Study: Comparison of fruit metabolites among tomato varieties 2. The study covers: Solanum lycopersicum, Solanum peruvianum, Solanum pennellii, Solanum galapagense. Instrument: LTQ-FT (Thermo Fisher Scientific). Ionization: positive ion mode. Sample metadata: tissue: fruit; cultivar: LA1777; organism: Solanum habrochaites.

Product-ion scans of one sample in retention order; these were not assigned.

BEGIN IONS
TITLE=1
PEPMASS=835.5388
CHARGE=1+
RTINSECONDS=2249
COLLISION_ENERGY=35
802.911 100
752.954 92
696.207 46
794.181 44
803.893 24
795.039 16
744.028 14
696.944 14
817.210 12
682.419 9
817.903 9
738.944 7
472.382 5
826.356 5
753.832 4
681.737 4
687.826 4
643.315 4
455.204 3
571.199 3
825.540 3
396.387 3
805.392 3
473.339 3
668.399 3
808.358 3
739.979 3
780.353 2
820.953 2
456.039 2
768.816 2
807.142 2
750.486 2
584.354 2
673.744 2
582.125 2
END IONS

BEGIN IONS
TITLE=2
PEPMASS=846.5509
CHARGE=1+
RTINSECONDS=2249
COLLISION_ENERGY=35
828.411 100
771.699 36
772.631 33
584.512 22
810.380 17
728.311 16
715.962 14
802.158 12
812.594 10
746.292 9
701.466 9
741.280 8
762.481 7
814.569 7
660.519 6
773.987 6
824.062 6
742.238 5
748.457 5
724.007 5
805.691 4
740.345 4
736.685 4
767.347 4
609.359 4
626.450 3
710.401 3
619.599 3
580.370 3
421.384 3
792.430 3
565.681 2
300.104 2
758.463 2
583.628 2
END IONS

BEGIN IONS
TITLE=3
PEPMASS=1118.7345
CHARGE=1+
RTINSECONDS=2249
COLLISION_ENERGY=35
1100.055 100
865.976 87
508.385 57
610.358 55
END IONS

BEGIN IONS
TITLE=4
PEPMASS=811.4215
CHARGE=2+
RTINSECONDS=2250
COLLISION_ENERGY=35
736.774 100
680.234 53
737.493 47
1165.501 26
788.610 25
680.996 18
666.243 15
723.029 13
728.121 10
794.095 9
1164.515 9
1066.484 9
1222.616 8
1166.565 6
1065.408 5
793.237 5
1221.666 4
666.915 4
671.680 3
1223.515 3
994.383 3
308.085 3
723.920 3
421.239 2
802.497 2
END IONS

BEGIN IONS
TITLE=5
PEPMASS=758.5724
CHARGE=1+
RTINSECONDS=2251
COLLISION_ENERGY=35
502.537 100
496.535 55
573.372 51
478.404 41
739.921 24
687.249 24
325.367 20
602.375 17
646.483 15
600.287 14
658.590 14
694.205 14
740.538 13
520.213 12
616.570 11
704.632 11
738.493 10
503.155 9
435.295 8
467.286 8
641.917 6
697.457 6
621.581 6
533.052 6
617.886 5
737.689 4
696.602 4
492.562 3
549.314 3
722.447 2
569.327 2
561.302 2
END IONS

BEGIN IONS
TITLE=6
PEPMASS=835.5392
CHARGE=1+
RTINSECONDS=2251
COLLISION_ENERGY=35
802.784 100
752.725 62
696.212 60
794.438 49
803.511 43
753.497 26
696.937 25
817.454 19
682.339 19
818.246 13
826.173 13
739.590 9
673.625 9
744.566 9
795.520 8
812.081 8
704.789 6
509.333 6
808.416 6
472.159 6
687.415 5
804.714 5
308.284 4
746.893 4
681.449 4
786.742 4
575.419 4
697.625 4
781.023 4
745.993 3
805.862 3
601.718 3
719.570 3
788.975 3
715.652 3
775.179 3
END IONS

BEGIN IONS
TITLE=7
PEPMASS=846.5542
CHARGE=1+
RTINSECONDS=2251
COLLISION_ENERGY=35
828.201 100
772.057 61
810.421 33
772.790 30
736.844 23
813.873 20
701.366 18
792.954 18
799.204 16
569.181 16
590.074 14
715.370 14
715.978 14
356.738 14
801.742 13
516.597 13
768.356 13
638.369 12
812.395 11
828.862 10
728.380 10
783.424 8
618.623 8
478.362 7
742.515 7
799.894 7
786.525 6
688.247 6
661.355 5
534.372 5
748.400 4
381.148 4
467.219 4
612.097 4
538.257 3
670.595 3
END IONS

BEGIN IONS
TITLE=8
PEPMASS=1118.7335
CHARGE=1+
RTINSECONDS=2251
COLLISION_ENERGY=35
853.374 100
795.421 80
956.583 67
724.429 56
1100.403 39
720.536 27
1030.536 26
609.866 23
732.646 22
1085.126 21
END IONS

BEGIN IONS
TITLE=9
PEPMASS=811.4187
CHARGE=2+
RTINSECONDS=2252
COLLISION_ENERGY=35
736.795 100
680.305 54
737.475 35
788.532 20
722.996 17
1165.542 16
666.190 13
1066.511 10
793.527 8
681.001 8
1164.474 8
1222.601 7
728.251 6
1166.515 5
995.385 5
1223.626 4
794.398 4
1065.507 4
666.928 3
994.491 3
801.826 2
1221.693 2
END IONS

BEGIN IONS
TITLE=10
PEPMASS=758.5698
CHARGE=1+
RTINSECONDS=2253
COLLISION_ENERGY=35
502.280 100
467.376 53
617.585 38
573.377 31
740.097 31
478.443 27
642.297 20
321.106 15
658.076 15
412.237 11
533.192 11
586.964 11
741.234 10
419.263 10
737.471 7
599.541 7
281.140 7
443.925 6
500.599 5
435.007 5
440.492 5
712.643 4
723.320 4
722.267 3
354.975 3
END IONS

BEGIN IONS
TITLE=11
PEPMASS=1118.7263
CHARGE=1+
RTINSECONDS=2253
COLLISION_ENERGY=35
956.095 100
1020.218 83
934.398 72
1087.310 71
609.313 38
881.558 30
1060.031 20
884.562 19
END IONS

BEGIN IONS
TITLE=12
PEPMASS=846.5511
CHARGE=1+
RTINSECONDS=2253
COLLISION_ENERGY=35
828.438 100
772.106 53
728.256 21
810.437 18
823.902 14
746.427 13
796.894 12
716.590 12
736.821 12
757.882 11
439.321 10
812.157 10
701.665 9
406.994 8
814.085 8
715.300 8
531.226 8
818.989 8
550.168 7
593.200 6
381.418 6
626.006 6
706.070 6
444.156 5
344.295 5
266.264 5
733.686 5
772.878 5
399.423 5
500.701 5
684.322 5
631.298 5
472.080 4
802.973 4
665.661 4
396.193 3
END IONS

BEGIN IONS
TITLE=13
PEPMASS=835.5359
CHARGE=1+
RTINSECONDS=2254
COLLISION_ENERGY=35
803.062 100
752.765 69
794.219 41
696.221 36
817.673 26
794.916 19
682.427 18
816.863 14
738.912 12
753.541 11
696.937 10
802.423 10
826.438 8
804.041 7
825.533 6
821.194 5
472.032 5
455.258 4
472.790 4
681.489 4
673.305 4
786.415 3
780.270 3
571.347 3
812.454 3
757.694 3
687.464 3
554.258 3
680.442 3
492.369 3
715.609 3
473.652 2
707.499 2
241.264 2
809.606 2
706.782 2
END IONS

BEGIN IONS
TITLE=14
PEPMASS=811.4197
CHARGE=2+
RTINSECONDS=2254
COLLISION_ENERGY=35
736.787 100
680.387 64
737.466 34
788.552 23
1165.484 20
793.833 16
666.264 15
723.008 11
1066.549 9
1164.481 7
1222.625 7
666.979 6
1166.619 5
1065.542 5
1221.741 4
728.508 4
681.540 4
727.806 3
801.819 3
1223.577 3
308.389 3
802.483 3
1067.541 2
671.518 2
456.262 2
END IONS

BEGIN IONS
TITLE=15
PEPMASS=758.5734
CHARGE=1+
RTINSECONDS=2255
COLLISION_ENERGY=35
573.457 100
502.151 50
496.240 37
740.608 30
676.783 27
533.388 24
545.481 23
595.400 16
309.261 14
644.220 8
580.898 7
576.681 6
736.552 6
722.428 4
596.324 4
472.262 3
221.180 3
645.961 2
336.198 2
640.457 2
END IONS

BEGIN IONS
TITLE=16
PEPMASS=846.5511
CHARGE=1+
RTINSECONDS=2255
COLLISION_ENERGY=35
828.379 100
772.574 50
728.496 36
746.194 20
706.881 19
701.256 18
771.674 16
763.887 16
810.586 14
805.898 14
532.213 14
751.311 12
823.318 12
758.514 12
736.239 10
715.444 9
794.717 9
722.424 8
824.049 8
680.136 8
619.770 8
699.241 8
786.374 8
550.328 7
580.645 7
799.063 6
712.344 6
768.758 6
709.919 5
685.010 4
710.805 4
802.262 4
655.658 4
552.557 4
603.281 4
666.784 4
END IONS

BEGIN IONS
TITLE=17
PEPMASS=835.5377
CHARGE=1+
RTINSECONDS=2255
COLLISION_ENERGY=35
802.916 100
752.760 60
696.525 36
794.131 29
803.705 27
753.458 25
817.635 17
682.226 15
695.817 12
738.727 12
794.849 12
754.063 8
472.260 7
825.737 7
739.478 7
682.913 6
697.383 6
549.809 5
743.852 5
683.603 5
687.956 4
795.516 4
771.747 4
473.112 3
810.246 3
688.636 3
826.415 3
473.847 3
571.309 3
789.516 3
744.521 3
791.341 3
291.065 3
642.437 2
811.318 2
680.400 2
END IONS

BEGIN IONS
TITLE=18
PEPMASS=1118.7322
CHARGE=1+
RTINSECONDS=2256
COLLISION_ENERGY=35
1004.106 100
764.360 74
1003.261 52
665.347 48
854.270 39
610.397 35
493.317 33
1040.295 27
956.393 27
1042.663 20
912.337 10
END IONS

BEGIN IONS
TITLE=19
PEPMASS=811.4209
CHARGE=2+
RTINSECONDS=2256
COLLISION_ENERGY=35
736.926 100
680.233 35
1165.539 19
788.539 17
680.981 11
666.294 11
722.832 10
793.624 6
1164.558 6
802.191 6
1222.565 5
1066.593 5
1166.503 5
728.065 5
723.624 5
1221.770 4
737.978 4
1065.473 4
995.485 3
794.269 3
994.535 3
1223.619 3
667.100 2
END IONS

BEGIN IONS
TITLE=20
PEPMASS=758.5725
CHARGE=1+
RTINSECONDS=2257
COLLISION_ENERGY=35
502.410 100
573.429 86
748.941 32
709.114 30
616.415 27
496.259 26
478.439 18
741.294 16
672.099 14
504.461 14
740.314 11
660.457 11
500.280 11
578.223 11
560.661 9
679.111 8
514.592 7
615.335 4
533.487 4
530.074 4
699.341 4
END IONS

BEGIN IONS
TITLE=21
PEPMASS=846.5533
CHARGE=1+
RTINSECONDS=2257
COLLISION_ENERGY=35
828.309 100
772.184 60
812.388 45
715.627 36
773.066 36
829.586 26
674.296 24
746.283 22
792.384 22
708.700 20
648.385 19
728.342 19
814.371 17
823.547 17
693.865 16
716.639 16
810.318 14
680.442 14
745.424 13
768.674 11
710.938 9
712.470 9
814.976 9
619.240 8
794.464 7
684.403 7
689.389 6
493.067 6
283.286 6
718.147 5
762.858 5
456.371 5
635.098 5
580.543 5
675.142 4
796.447 3
END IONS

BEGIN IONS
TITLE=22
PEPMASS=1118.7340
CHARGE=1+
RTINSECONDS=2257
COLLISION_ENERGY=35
1037.734 100
729.273 94
1100.822 66
610.297 63
1008.561 61
1082.562 57
1091.791 43
609.322 39
1068.407 37
603.630 21
1077.715 13
END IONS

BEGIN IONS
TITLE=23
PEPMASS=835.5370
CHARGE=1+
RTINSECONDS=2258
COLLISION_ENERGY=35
802.841 100
752.726 78
794.216 48
803.563 40
696.168 38
817.336 24
795.046 21
696.941 21
739.205 17
682.362 17
753.562 17
826.499 10
825.531 8
683.413 6
818.276 6
620.151 5
680.448 4
782.167 4
788.740 4
780.707 4
744.337 4
549.614 4
811.565 3
785.982 3
810.114 3
764.889 3
673.466 3
308.184 3
690.577 3
571.245 3
762.141 3
454.987 3
578.446 3
805.613 2
652.185 2
688.390 2
END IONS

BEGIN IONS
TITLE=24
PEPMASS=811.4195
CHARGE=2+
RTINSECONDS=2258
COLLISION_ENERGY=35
736.742 100
680.197 53
737.559 36
788.590 22
1165.513 19
681.028 17
666.459 17
722.730 12
1222.537 9
1164.508 9
1066.432 9
728.061 8
793.691 8
723.499 7
1065.448 7
1166.465 6
1221.560 5
1223.554 5
1067.517 4
995.411 4
801.928 3
994.449 3
456.323 3
665.794 3
308.140 3
794.547 3
438.932 2
556.408 2
779.885 2
END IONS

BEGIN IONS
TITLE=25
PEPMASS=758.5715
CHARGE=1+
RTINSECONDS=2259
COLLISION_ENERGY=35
573.519 100
502.341 51
478.452 41
466.970 25
617.612 17
740.236 17
599.340 17
578.007 16
366.192 15
602.825 14
496.165 14
533.097 14
660.467 12
640.414 11
338.420 10
732.588 9
582.433 5
621.089 4
581.206 4
595.253 4
652.328 4
341.197 3
281.253 2
429.272 2
627.368 2
656.155 2
END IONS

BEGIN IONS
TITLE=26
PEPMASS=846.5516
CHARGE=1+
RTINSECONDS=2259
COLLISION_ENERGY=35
715.647 100
828.266 93
768.386 45
772.336 40
810.501 39
829.545 23
702.055 22
788.139 20
606.625 19
665.853 16
814.391 16
830.246 14
728.189 13
706.467 13
710.235 12
824.270 11
736.337 11
688.271 11
712.432 11
765.453 11
803.215 10
825.643 10
620.409 10
524.468 9
823.155 9
794.137 9
555.130 9
727.028 9
559.124 9
588.660 8
537.322 7
773.083 7
800.141 6
634.267 6
438.874 6
266.296 5
END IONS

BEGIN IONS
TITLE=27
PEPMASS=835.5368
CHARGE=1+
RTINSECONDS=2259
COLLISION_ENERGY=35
803.030 100
753.155 47
696.557 41
794.254 28
739.177 21
682.348 20
795.022 16
752.436 15
803.973 9
695.929 9
817.871 6
744.503 4
825.946 4
745.462 4
817.070 4
437.203 2
375.137 2
697.497 2
642.467 2
554.427 2
549.536 2
550.215 2
472.278 2
571.303 2
743.535 2
END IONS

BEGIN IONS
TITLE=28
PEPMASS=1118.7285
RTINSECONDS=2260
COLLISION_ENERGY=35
564.733 100
988.066 93
1046.725 80
526.229 74
864.207 51
831.450 51
609.166 41
693.724 38
END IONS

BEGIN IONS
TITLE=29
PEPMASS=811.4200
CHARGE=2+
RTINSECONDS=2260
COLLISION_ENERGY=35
736.919 100
680.222 42
788.564 18
1165.471 14
680.988 13
666.243 10
1164.540 8
722.830 8
1066.483 7
794.066 6
1166.480 5
1222.619 5
738.029 4
728.067 3
723.483 3
793.343 3
802.090 3
1067.486 3
456.190 3
666.935 3
995.369 3
1065.527 3
308.250 2
994.380 2
1221.541 2
END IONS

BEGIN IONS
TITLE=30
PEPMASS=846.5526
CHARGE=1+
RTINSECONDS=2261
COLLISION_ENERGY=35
828.433 100
737.483 45
715.408 37
814.003 36
772.828 30
810.556 30
793.126 26
771.835 19
759.040 19
768.679 18
558.702 17
746.461 15
801.522 15
728.197 15
555.390 12
732.406 12
824.409 11
803.104 9
688.401 9
354.659 9
500.376 8
704.544 8
574.283 7
682.048 7
478.365 7
757.841 6
656.253 6
663.099 6
792.355 6
812.520 5
322.153 5
470.671 5
399.273 4
674.438 4
707.493 4
786.329 4
END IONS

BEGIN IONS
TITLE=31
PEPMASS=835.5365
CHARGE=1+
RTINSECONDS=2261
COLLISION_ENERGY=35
802.819 100
696.185 81
752.800 80
794.254 80
753.530 28
682.382 27
795.095 26
803.492 25
738.972 20
825.873 13
817.148 11
804.101 11
696.857 10
744.207 8
826.667 7
732.631 7
707.652 6
688.036 6
812.423 6
673.154 6
818.315 6
772.649 5
739.728 4
763.330 4
715.800 4
391.216 4
571.435 4
562.892 3
783.637 3
821.048 3
549.595 3
704.907 3
768.668 3
722.493 3
408.285 3
415.412 3
END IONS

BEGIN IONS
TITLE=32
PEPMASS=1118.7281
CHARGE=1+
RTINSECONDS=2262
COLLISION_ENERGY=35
610.288 100
430.248 73
892.388 51
618.248 50
487.233 46
END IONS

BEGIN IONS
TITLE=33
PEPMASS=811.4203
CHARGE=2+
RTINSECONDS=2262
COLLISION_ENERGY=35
736.916 100
680.520 41
788.586 19
1165.521 15
666.222 13
722.948 12
679.870 9
737.911 8
793.709 8
1164.460 7
1066.490 7
1166.471 7
1222.512 6
728.083 5
667.051 4
681.407 3
802.199 3
1221.717 3
1065.416 2
1359.661 2
END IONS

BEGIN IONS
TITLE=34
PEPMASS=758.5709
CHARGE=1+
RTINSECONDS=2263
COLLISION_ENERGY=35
573.572 100
502.431 60
533.337 51
575.341 40
467.263 37
617.524 34
496.229 27
740.214 22
305.009 19
520.330 19
422.046 17
478.526 16
626.159 14
503.156 14
547.545 13
470.153 13
597.319 12
532.211 11
696.516 10
505.995 7
698.233 6
504.359 5
443.151 4
637.832 4
317.865 4
534.031 4
730.598 3
END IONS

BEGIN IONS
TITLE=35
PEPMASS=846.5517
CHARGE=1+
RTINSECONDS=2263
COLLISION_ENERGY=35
828.320 100
771.897 56
810.488 53
768.687 45
824.344 38
772.529 36
746.313 34
665.536 16
693.548 15
728.373 13
438.901 12
758.561 11
750.271 9
517.284 9
559.155 8
627.483 8
352.081 8
620.306 8
763.652 7
568.637 7
467.915 7
826.714 6
566.368 6
794.693 6
701.243 5
661.358 5
722.377 5
736.512 5
812.695 5
814.769 5
527.208 5
783.381 5
491.296 5
585.191 5
727.685 4
570.303 4
END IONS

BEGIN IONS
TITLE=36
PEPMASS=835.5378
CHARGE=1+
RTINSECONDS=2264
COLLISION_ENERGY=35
752.888 100
803.105 88
696.365 74
794.427 52
817.228 15
802.406 14
682.488 14
826.027 13
681.748 10
739.257 9
744.557 8
743.670 7
697.405 7
821.562 7
795.381 7
472.477 7
804.254 6
809.254 6
818.493 6
715.412 6
688.643 5
759.308 5
812.218 5
739.935 4
753.820 4
799.289 4
704.887 3
781.074 3
642.122 3
296.172 3
730.696 3
673.664 3
575.391 3
636.421 3
571.181 3
654.440 3
END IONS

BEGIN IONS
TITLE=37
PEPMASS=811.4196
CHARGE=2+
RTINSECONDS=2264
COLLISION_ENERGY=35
736.878 100
680.230 44
788.257 15
1165.571 15
680.974 14
666.147 12
722.757 11
1164.521 8
1222.565 7
1066.540 6
727.998 5
788.979 5
793.293 5
794.059 5
802.073 5
666.882 4
1065.474 4
737.971 4
1221.503 3
1166.591 3
308.239 3
1223.586 3
994.376 3
995.384 3
723.486 2
END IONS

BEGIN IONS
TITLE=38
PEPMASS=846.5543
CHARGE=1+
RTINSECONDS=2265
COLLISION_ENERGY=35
828.243 100
750.498 34
768.605 29
688.334 23
736.882 20
728.393 20
810.512 20
736.224 17
701.879 15
772.088 14
758.316 13
814.002 12
791.700 11
808.070 10
812.080 9
308.694 8
665.706 7
618.895 7
640.986 7
555.382 6
794.498 6
746.638 6
772.816 5
715.734 5
368.241 4
693.713 4
823.870 4
390.379 4
564.257 4
554.410 4
530.284 3
785.415 3
686.982 3
764.591 3
538.563 3
721.373 3
END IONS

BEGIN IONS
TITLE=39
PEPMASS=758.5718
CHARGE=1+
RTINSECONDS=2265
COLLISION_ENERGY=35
573.497 100
502.603 41
496.127 39
514.971 22
478.723 19
740.411 18
742.132 17
617.815 15
533.409 15
519.550 13
696.624 12
559.307 12
280.959 11
722.315 10
575.692 9
313.186 8
408.940 7
489.588 7
597.275 7
317.127 5
459.202 4
END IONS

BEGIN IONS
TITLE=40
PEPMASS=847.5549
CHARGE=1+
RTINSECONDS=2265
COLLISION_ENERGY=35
829.261 100
817.614 51
811.257 40
716.196 39
729.370 35
748.189 30
569.327 26
749.417 24
829.894 20
449.286 20
793.540 17
373.336 16
417.413 15
812.470 13
711.100 12
508.899 12
540.272 12
769.341 12
662.497 12
607.548 12
645.827 11
447.226 11
471.343 11
759.355 11
773.492 10
758.450 9
813.408 9
479.372 7
534.972 7
761.548 7
550.465 7
688.316 7
583.645 6
530.757 6
285.195 6
827.960 5
END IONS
